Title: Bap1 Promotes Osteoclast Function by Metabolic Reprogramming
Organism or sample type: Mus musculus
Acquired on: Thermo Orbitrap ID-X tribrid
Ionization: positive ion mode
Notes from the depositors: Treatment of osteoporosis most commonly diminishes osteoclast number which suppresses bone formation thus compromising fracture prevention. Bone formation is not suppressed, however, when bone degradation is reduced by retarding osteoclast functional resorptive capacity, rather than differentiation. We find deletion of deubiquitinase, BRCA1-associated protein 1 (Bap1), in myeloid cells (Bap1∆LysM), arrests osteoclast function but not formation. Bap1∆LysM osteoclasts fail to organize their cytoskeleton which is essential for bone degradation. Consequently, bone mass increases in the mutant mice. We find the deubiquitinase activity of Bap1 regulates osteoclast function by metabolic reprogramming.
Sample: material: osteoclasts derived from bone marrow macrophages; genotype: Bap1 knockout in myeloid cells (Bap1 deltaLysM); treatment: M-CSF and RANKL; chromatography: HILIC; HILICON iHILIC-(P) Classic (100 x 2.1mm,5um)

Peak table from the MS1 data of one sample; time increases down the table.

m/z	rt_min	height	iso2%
209.128	11.65	3.1e3	-
271.227	11.65	2.6e3	-
145.979	11.65	2.3e3	-
644.793	11.68	3.9e3	-
157.097	11.68	3.7e3	-
162.103	11.68	3.1e3	-
198.953	11.72	9.3e4	-
157.170	11.72	4.3e4	-
257.948	11.72	3.6e3	-
242.917	11.75	1.5e5	-
202.925	11.75	1.5e4	-
578.846	11.75	6.6e3	-
264.899	11.78	1.1e5	-
286.881	11.78	6.5e4	-
370.863	11.78	1.8e4	-
454.846	11.78	1.3e4	-
348.881	11.78	1.0e4	-
319.895	11.78	7.0e3	-
280.914	11.78	5.8e3	-
632.848	11.81	1.0e5	-
654.830	11.81	9.6e4	-
676.811	11.81	7.9e4	-
326.874	11.81	3.9e4	-
250.949	11.81	3.9e4	-
738.812	11.81	3.5e4	-
104.992	11.81	2.5e4	-
822.794	11.81	2.3e4	-
274.919	11.81	1.7e4	-
782.776	11.81	1.6e4	-
392.845	11.81	1.6e4	-
665.820	11.81	1.4e4	-
400.903	11.81	1.4e4	-
516.846	11.81	1.2e4	-
538.828	11.81	1.2e4	-
212.936	11.81	1.1e4	-
302.905	11.81	1.1e4	-
720.776	11.81	9.1e3	-
186.944	11.81	8.4e3	-
727.821	11.81	8.3e3	-
432.864	11.81	6.8e3	-
68.727	11.81	6.5e3	-
304.891	11.81	4.8e3	-
508.847	11.84	1.3e5	-
592.829	11.84	1.1e5	-
548.865	11.84	9.3e4	-
530.829	11.84	8.3e4	-
486.839	11.84	8.0e4	-
464.883	11.84	7.8e4	-
716.830	11.84	7.0e4	-
526.883	11.84	7.0e4	-
614.811	11.84	6.2e4	-
552.811	11.84	5.8e4	-
252.928	11.84	5.7e4	-
800.812	11.84	4.4e4	-
698.793	11.84	4.1e4	-
296.918	11.84	4.0e4	-
358.893	11.84	3.9e4	-
316.921	11.84	3.7e4	-
694.848	11.84	3.3e4	-
234.911	11.84	3.3e4	-
84.911	11.84	3.1e4	-
356.913	11.84	2.8e4	-
884.794	11.84	2.4e4	-
610.865	11.84	2.4e4	-
422.885	11.84	2.2e4	-
778.830	11.84	2.1e4	-
760.794	11.84	1.8e4	-
636.793	11.84	1.7e4	-
314.903	11.84	1.6e4	-
906.775	11.84	1.2e4	-
86.909	11.84	7.7e3	-
68.728	11.84	7.5e3	-
234.929	11.84	7.1e3	-
128.957	11.87	9.7e4	-
608.803	11.87	5.5e4	-
173.478	11.87	3.9e4	-
128.957	11.87	3.7e4	-
692.785	11.87	3.7e4	-
714.767	11.87	2.7e4	-
568.785	11.87	2.1e4	-
816.786	11.87	1.4e4	-
386.838	11.87	9.2e3	-
217.105	11.87	8.7e3	-
418.856	11.89	1.3e5	-
462.820	11.89	1.3e5	-
440.838	11.89	1.2e5	-
502.839	11.89	9.8e4	-
524.821	11.89	6.9e4	-
586.821	11.89	6.3e4	-
670.804	11.89	5.6e4	-
480.857	11.89	5.0e4	-
648.822	11.89	4.7e4	-
564.839	11.89	4.7e4	-
732.804	11.89	3.7e4	-
128.959	11.89	2.9e4	-
502.813	11.89	2.9e4	-
546.803	11.89	2.8e4	-
234.925	11.89	2.1e4	-
630.785	11.89	2.0e4	-
710.822	11.89	1.7e4	-
754.786	11.89	1.6e4	-
438.859	11.89	9.1e3	-
374.867	11.89	8.7e3	-
420.854	11.89	8.5e3	-
128.965	11.89	7.2e3	-
334.874	11.92	1.4e5	-
94.930	11.92	1.1e5	-
224.912	11.92	9.8e4	-
542.857	11.92	4.9e4	-
540.795	11.92	4.7e4	-
624.777	11.92	4.0e4	-
664.795	11.92	3.7e4	-
602.795	11.92	3.5e4	-
686.777	11.92	3.4e4	-
268.902	11.92	3.2e4	-
332.895	11.92	2.6e4	-
562.777	11.92	2.6e4	-
708.760	11.92	2.6e4	-
770.759	11.92	2.3e4	-
748.777	11.92	2.3e4	-
312.892	11.92	2.1e4	-
396.874	11.92	2.1e4	-
646.759	11.92	2.1e4	-
266.923	11.92	1.7e4	-
518.787	11.92	1.7e4	-
342.847	11.92	1.4e4	-
480.792	11.92	1.2e4	-
336.872	11.92	7.8e3	-
350.848	11.95	1.4e5	-
456.812	11.95	1.2e5	-
434.830	11.95	1.0e5	-
478.794	11.95	9.4e4	-
518.813	11.95	6.9e4	-
494.768	11.95	6.0e4	-
472.786	11.95	5.9e4	-
580.813	11.95	5.4e4	-
496.831	11.95	4.7e4	-
280.873	11.95	4.5e4	-
558.831	11.95	4.5e4	-
702.751	11.95	4.4e4	-
596.787	11.95	4.2e4	-
680.769	11.95	4.1e4	-
556.769	11.95	3.8e4	-
618.769	11.95	3.5e4	-
80.954	11.95	3.4e4	-
302.855	11.95	3.1e4	-
640.751	11.95	2.9e4	-
144.924	11.95	2.9e4	-
144.932	11.95	2.8e4	-
724.733	11.95	2.3e4	-
348.869	11.95	2.1e4	-
352.846	11.95	2.0e4	-
764.751	11.95	1.9e4	-
414.821	11.95	1.9e4	-
452.802	11.95	1.6e4	-
786.733	11.95	1.6e4	-
578.751	11.95	1.5e4	-
436.828	11.95	1.2e4	-
642.814	11.95	1.2e4	-
496.766	11.95	1.2e4	-
726.795	11.95	1.2e4	-
584.758	11.95	1.1e4	-
534.761	11.95	1.1e4	-
594.725	11.95	1.0e4	-
742.768	11.95	7.0e3	-
520.811	11.95	6.3e3	-
282.871	11.95	6.0e3	-
428.796	11.98	1.0e5	-
366.822	11.98	8.0e4	-
202.892	11.98	7.9e4	-
450.804	11.98	6.8e4	-
534.787	11.98	4.6e4	-
390.802	11.98	4.1e4	-
444.770	11.98	3.8e4	-
173.479	11.98	3.7e4	-
488.760	11.98	3.4e4	-
512.805	11.98	3.3e4	-
574.805	11.98	3.2e4	-
160.898	11.98	3.2e4	-
510.742	11.98	2.8e4	-
550.761	11.98	2.8e4	-
318.829	11.98	2.4e4	-
634.743	11.98	2.2e4	-
696.743	11.98	2.2e4	-
430.794	11.98	2.0e4	-
718.725	11.98	1.9e4	-
412.848	11.98	1.8e4	-
572.742	11.98	1.7e4	-
780.726	11.98	1.7e4	-
368.820	11.98	1.7e4	-
712.716	11.98	1.7e4	-
428.822	11.98	1.6e4	-
240.886	11.98	1.6e4	-
328.866	11.98	1.6e4	-
474.784	11.98	1.5e4	-
284.876	11.98	1.5e4	-
656.725	11.98	1.5e4	-
364.843	11.98	1.1e4	-
598.785	11.98	1.0e4	-
358.821	11.98	1.0e4	-
796.698	11.98	9.8e3	-
740.707	11.98	9.8e3	-
614.759	11.98	8.8e3	-
802.707	11.98	8.5e3	-
620.767	11.98	6.9e3	-
454.833	11.98	6.2e3	-
466.778	12.01	4.5e4	-
340.804	12.01	3.8e4	-
160.906	12.01	3.2e4	-
612.761	12.01	3.0e4	-
590.779	12.01	2.6e4	-
406.776	12.01	2.5e4	-
180.872	12.01	1.9e4	-
164.898	12.01	1.6e4	-
160.895	12.01	1.5e4	-
144.922	12.01	1.3e4	-
504.734	12.01	1.2e4	-
526.716	12.01	1.1e4	-
576.803	12.01	1.0e4	-
512.740	12.01	9.0e3	-
344.840	12.01	8.9e3	-
490.758	12.01	8.8e3	-
552.759	12.01	8.6e3	-
484.750	12.01	8.4e3	-
530.776	12.01	8.0e3	-
486.793	12.01	5.7e3	-
688.674	12.01	5.3e3	-
338.806	12.04	1.4e5	-
404.778	12.04	7.7e4	-
96.928	12.04	7.0e4	-
382.796	12.04	5.3e4	-
300.812	12.04	5.1e4	-
218.866	12.04	4.2e4	-
160.897	12.04	3.5e4	-
420.752	12.04	2.6e4	-
528.779	12.04	2.5e4	-
232.842	12.04	2.2e4	-
628.735	12.04	1.8e4	-
398.770	12.04	1.7e4	-
460.744	12.04	1.7e4	-
144.932	12.04	1.6e4	-
468.776	12.04	1.5e4	-
734.699	12.04	1.4e4	-
444.796	12.04	1.3e4	-
566.734	12.04	1.2e4	-
356.778	12.04	1.1e4	-
160.908	12.04	1.1e4	-
422.750	12.04	1.1e4	-
176.870	12.04	8.9e3	-
644.709	12.04	8.8e3	-
286.836	12.04	8.7e3	-
630.734	12.04	8.5e3	-
728.691	12.04	7.9e3	-
258.891	12.07	4.7e4	-
354.780	12.07	2.7e4	-
314.787	12.07	2.2e4	-
482.752	12.07	1.8e4	-
384.794	12.07	1.8e4	-
160.907	12.07	1.8e4	-
334.803	12.07	1.7e4	-
544.752	12.07	1.6e4	-
650.717	12.07	1.1e4	-
606.753	12.07	1.1e4	-
234.840	12.07	8.2e3	-
316.786	12.07	8.1e3	-
672.699	12.07	7.9e3	-
302.810	12.07	7.8e3	-
298.845	12.07	7.8e3	-
750.673	12.07	7.5e3	-
714.716	12.07	6.1e3	-
176.881	12.07	5.6e3	-
96.929	12.07	5.4e3	-
238.907	12.07	4.8e3	-
460.770	12.07	4.7e3	-
236.909	12.10	5.6e4	-
274.865	12.10	4.6e4	-
296.847	12.10	4.6e4	-
312.821	12.10	1.8e4	-
374.795	12.10	9.4e3	-
250.051	12.10	8.6e3	-
328.795	12.10	4.2e3	-
418.785	12.10	4.1e3	-
276.863	12.13	7.7e3	-
254.881	12.13	6.5e3	-
176.971	12.16	1.4e5	-
212.095	12.16	1.4e5	-
146.165	12.16	9.9e4	-
290.839	12.16	1.4e4	-
314.819	12.16	4.2e3	-
103.131	12.16	4.1e3	-
74.071	12.16	3.8e3	-
252.883	12.19	3.3e4	-
116.090	12.19	4.7e3	-
138.103	12.19	3.1e3	-
193.144	12.19	3.0e3	-
129.139	12.22	1.2e4	-
97.065	12.22	5.5e3	-
150.103	12.26	3.0e3	-
214.927	12.29	6.5e3	-
160.181	12.29	4.0e3	-
92.037	12.32	1.3e5	-
146.165	12.32	1.1e5	-
112.112	12.32	1.8e4	-
350.777	12.32	5.3e3	-
510.767	12.32	4.1e3	-
163.087	12.32	3.8e3	-
184.133	12.32	2.9e3	-
183.113	12.32	2.8e3	-
158.165	12.35	5.0e3	-
76.039	12.35	3.2e3	-
344.228	12.35	3.2e3	-
275.988	12.35	2.1e3	-
134.060	12.35	1.9e3	-
124.087	12.38	4.1e4	-
169.134	12.38	3.9e3	-
210.112	12.38	3.4e3	-
170.092	12.38	2.8e3	-
146.980	12.42	1.5e5	-
146.165	12.42	9.1e4	-
494.792	12.42	5.9e3	-
472.811	12.42	5.4e3	-
450.829	12.42	4.7e3	-
172.133	12.42	3.7e3	-
112.062	12.42	2.9e3	-
125.060	12.42	2.2e3	-
478.819	12.45	9.8e3	-
342.847	12.45	6.1e3	-
111.080	12.45	6.0e3	-
277.199	12.45	4.4e3	-
318.300	12.45	4.0e3	-
336.868	12.45	3.9e3	-
161.107	12.45	3.9e3	-
199.152	12.45	3.3e3	-
190.098	12.45	2.3e3	-
137.046	12.45	2.2e3	-
99.067	12.45	2.0e3	-
302.855	12.48	1.6e4	-
434.855	12.48	1.3e4	-
456.837	12.48	1.2e4	-
97.065	12.48	9.3e3	-
274.274	12.48	6.3e3	-
168.066	12.48	4.7e3	-
119.060	12.48	3.9e3	-
314.886	12.48	3.7e3	-
239.164	12.48	3.6e3	-
150.066	12.48	3.6e3	-
72.044	12.48	2.6e3	-
269.247	12.48	2.4e3	-
250.941	12.48	2.3e3	-
500.801	12.51	5.8e3	-
340.882	12.51	5.4e3	-
386.837	12.51	4.4e3	-
257.933	12.51	4.0e3	-
632.801	12.51	3.7e3	-
154.098	12.51	3.7e3	-
139.123	12.51	3.6e3	-
132.077	12.54	2.4e4	-
286.881	12.54	1.6e4	-
412.873	12.54	9.9e3	-
300.202	12.54	3.6e3	-
95.049	12.54	3.2e3	-
209.154	12.54	2.0e3	-
128.954	12.58	7.8e4	-
234.918	12.58	1.5e4	-
274.910	12.58	8.0e3	-
202.924	12.58	7.5e3	-
165.113	12.58	5.7e3	-
187.108	12.58	3.6e3	-
476.811	12.58	3.3e3	-
454.829	12.58	3.0e3	-
117.102	12.58	2.9e3	-
161.071	12.58	2.8e3	-
126.074	12.58	2.7e3	-
92.037	12.61	1.2e5	-
121.966	12.61	2.8e4	-
104.107	12.61	1.3e4	-
462.845	12.61	1.3e4	-
151.097	12.61	1.2e4	-
326.874	12.61	6.0e3	-
111.080	12.61	4.8e3	-
155.107	12.61	3.9e3	-
197.117	12.61	3.8e3	-
227.128	12.61	3.5e3	-
121.040	12.61	3.5e3	-
209.128	12.61	3.3e3	-
171.076	12.61	3.2e3	-
134.118	12.61	3.2e3	-
88.051	12.61	2.6e3	-
213.149	12.61	2.3e3	-
82.065	12.61	2.2e3	-
380.874	12.61	2.1e3	-
135.092	12.64	4.0e3	-
87.044	12.64	3.6e3	-
281.948	12.64	3.5e3	-
123.117	12.64	3.3e3	-
85.040	12.64	3.1e3	-
610.820	12.64	2.8e3	-
264.899	12.67	3.8e4	-
173.479	12.67	1.0e4	-
168.946	12.67	9.1e3	-
